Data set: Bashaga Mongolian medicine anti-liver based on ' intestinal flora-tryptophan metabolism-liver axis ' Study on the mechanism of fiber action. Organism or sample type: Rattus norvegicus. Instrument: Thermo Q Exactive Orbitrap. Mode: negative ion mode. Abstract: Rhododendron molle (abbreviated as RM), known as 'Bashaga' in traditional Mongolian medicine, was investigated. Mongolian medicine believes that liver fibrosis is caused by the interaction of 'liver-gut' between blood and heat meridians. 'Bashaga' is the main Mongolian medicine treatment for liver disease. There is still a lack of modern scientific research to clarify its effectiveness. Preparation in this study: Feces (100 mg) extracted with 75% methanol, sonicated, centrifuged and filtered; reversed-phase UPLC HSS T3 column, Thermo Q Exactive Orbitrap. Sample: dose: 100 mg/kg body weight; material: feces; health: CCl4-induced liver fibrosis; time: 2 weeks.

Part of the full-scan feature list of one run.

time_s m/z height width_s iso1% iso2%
94 213.016 4.7e4 8 - -
94 170.870 4.4e4 11 - -
94 214.020 4.4e4 13 - -
96 135.894 4.0e5 15 - -
96 315.014 3.9e5 11 - -
96 113.023 3.7e5 17 - -
96 182.996 3.4e5 11 - -
96 199.027 2.8e5 11 - -
96 324.093 2.6e5 11 - -
96 210.007 2.0e5 9 - -
96 178.071 1.7e5 11 - -
96 394.021 1.5e5 9 - -
96 195.007 1.4e5 11 - -
96 288.952 1.3e5 13 - -
96 274.013 1.3e5 11 - -
96 210.991 1.2e5 9 - -
96 168.980 1.2e5 11 - -
96 242.051 1.1e5 13 - -
96 152.995 1.0e5 19 - -
96 188.001 9.6e4 11 - -
96 175.024 9.5e4 19 - -
96 237.061 9.4e4 23 - -
96 150.970 9.3e4 15 - -
96 272.062 9.3e4 9 - -
96 211.001 9.2e4 11 - -
96 280.104 9.0e4 15 - -
96 343.124 8.5e4 15 - -
96 330.131 8.0e4 9 - -
96 151.060 7.6e4 9 - -
96 194.905 7.4e4 13 - -
96 234.933 7.1e4 11 - -
96 269.941 6.6e4 13 - -
96 316.071 6.3e4 11 - -
96 272.974 6.1e4 13 - -
96 246.988 6.0e4 11 - -
96 276.029 5.9e4 11 - -
96 229.998 5.8e4 13 - -
96 250.093 5.8e4 23 - -
96 157.485 4.7e4 13 - -
96 122.974 4.6e4 11 - -
96 242.034 4.2e4 13 - -
96 164.038 4.0e4 9 - -
96 235.003 4.0e4 15 - -
96 162.076 3.7e4 30 - -
98 195.050 3.2e5 15 - -
98 309.887 3.0e5 11 - -
98 131.034 2.7e5 17 - -
98 311.884 2.4e5 11 - -
98 267.944 2.2e5 15 - -
98 248.970 2.1e5 9 - -
98 122.893 2.1e5 17 - -
98 126.904 2.0e5 6 - -
98 141.867 1.9e5 17 - -
98 277.904 1.9e5 9 - -
98 171.945 1.5e5 13 - -
98 221.077 1.4e5 9 - -
98 303.952 1.4e5 9 - -
98 291.952 1.3e5 11 - -
98 239.930 1.3e5 11 - -
98 143.864 1.2e5 11 - -
98 204.087 1.0e5 23 - -
98 253.013 9.3e4 21 - -
98 277.973 8.0e4 17 - -
98 267.029 8.0e4 13 - -
98 262.961 8.0e4 11 - -
98 183.878 7.9e4 9 - -
98 356.146 7.8e4 11 - -
98 400.147 7.6e4 15 - -
98 225.018 7.6e4 9 - -
98 347.075 7.6e4 17 - -
98 321.963 7.0e4 13 - -
98 313.950 6.8e4 13 - -
98 258.978 6.2e4 11 - -
98 286.953 5.8e4 11 - -
98 321.130 5.3e4 21 - -
98 178.883 5.1e4 15 - -
98 240.054 4.8e4 17 - -
98 302.101 4.6e4 15 - -
98 164.926 4.5e4 21 - -
98 426.125 4.1e4 9 - -
98 187.071 4.0e4 11 - -
98 201.956 3.9e4 11 - -
98 264.961 3.8e4 9 - -
98 301.925 3.6e4 11 - -
98 260.077 3.3e4 9 - -
100 237.933 3.8e5 11 - -
100 224.826 3.6e5 11 - -
100 247.962 3.2e5 17 - -
100 382.921 2.8e5 11 - -
100 179.001 2.1e5 11 - -
100 169.017 2.1e5 15 - -
100 187.860 1.7e5 13 - -
100 408.024 1.5e5 8 - -
100 201.920 1.3e5 15 - -
100 293.968 1.0e5 11 - -
100 189.857 9.1e4 19 - -
100 465.973 8.6e4 13 - -
100 264.953 7.0e4 13 - -
100 221.023 6.5e4 17 - -
100 233.077 5.6e4 17 - -
100 212.023 5.5e4 11 - -
100 285.029 5.2e4 11 - -
100 264.072 4.8e4 13 - -
100 246.109 4.4e4 15 - -
100 179.996 4.3e4 11 - -
100 116.923 4.2e4 26 - -
100 299.985 3.6e4 11 - -
100 176.092 3.5e4 13 - -
100 464.188 3.1e4 17 - -
100 125.023 2.9e4 23 - -
102 188.997 3.9e5 8 - -
102 380.924 3.2e5 11 - -
102 173.056 3.0e5 15 - -
102 344.947 2.7e5 11 - -
102 221.066 2.4e5 13 - -
102 237.018 1.9e5 15 - -
102 139.006 1.9e5 15 - -
102 346.944 1.8e5 8 - -
102 484.015 1.7e5 11 - -
102 300.039 1.4e5 11 - -
102 459.045 1.4e5 11 - -
102 516.204 1.2e5 8 - -
102 160.060 1.2e5 15 - -
102 407.096 1.2e5 8 - -
102 203.067 1.2e5 13 - -
102 132.867 1.1e5 21 - -
102 284.947 1.1e5 8 - -
102 308.971 1.1e5 17 - -
102 384.918 1.1e5 11 - -
102 170.045 9.4e4 15 - -
102 205.028 9.0e4 11 - -
102 431.104 8.0e4 11 - -
102 250.998 7.4e4 15 - -
102 222.007 7.2e4 11 - -
102 192.087 6.6e4 15 - -
102 176.997 6.4e4 8 - -
102 395.178 6.1e4 8 - -
102 227.114 5.4e4 28 - -
102 136.862 4.9e4 13 - -
102 372.141 4.7e4 11 - -
102 260.089 4.4e4 19 - -
102 323.145 4.3e4 11 - -
102 462.092 3.9e4 8 - -
102 178.977 3.8e4 21 - -
102 190.071 3.0e4 25 - -
102 355.088 2.9e4 11 - -
104 177.040 3.6e5 11 - -
104 241.002 3.5e5 11 - -
104 362.989 1.7e5 11 - -
104 318.999 1.6e5 11 - -
104 320.008 1.5e5 13 - -
104 222.991 1.3e5 11 - -
104 224.023 1.2e5 17 - -
104 441.034 1.1e5 13 - -
104 142.050 1.1e5 13 - -
104 315.076 9.5e4 6 - -
104 207.050 9.4e4 11 - -
104 100.039 9.3e4 11 - -
104 291.077 8.8e4 8 - -
104 234.061 8.7e4 17 - -
104 263.077 8.0e4 15 - -
104 365.005 6.4e4 13 - -
104 440.026 6.4e4 13 - -
104 264.109 5.6e4 11 - -
104 486.032 5.3e4 19 - -
104 305.992 5.0e4 13 - -
104 286.060 4.9e4 25 - -
104 192.992 4.8e4 8 - -
104 204.051 4.6e4 15 - -
104 313.114 4.1e4 19 - -
104 349.125 4.1e4 8 - -
104 418.112 3.9e4 17 - -
104 291.120 3.7e4 25 - -
104 353.066 3.3e4 13 - -
104 327.050 3.1e4 13 - -
104 229.038 2.6e4 15 - -
104 389.168 2.4e4 15 - -
106 283.103 4.0e5 9 9 -
106 445.131 3.5e5 11 16 -
106 252.018 3.1e5 11 - -
106 194.996 2.8e5 8 - -
106 335.092 2.7e5 9 15 -
106 549.167 2.7e5 11 - -
106 220.039 2.6e5 9 - -
106 237.066 2.1e5 9 - -
106 211.028 2.0e5 13 - -
106 274.104 1.8e5 13 - -
106 307.072 1.6e5 11 - -
106 253.093 1.5e5 11 - -
106 333.130 1.4e5 11 - -
106 428.140 1.4e5 11 - -
106 269.034 1.3e5 6 - -
106 566.157 1.3e5 13 - -
106 281.088 1.3e5 13 - -
106 519.156 1.1e5 11 - -
106 193.017 1.0e5 11 - -
106 346.099 1.0e5 6 - -
106 357.104 9.6e4 17 - -
106 253.119 9.2e4 11 - -
106 284.044 9.2e4 15 - -
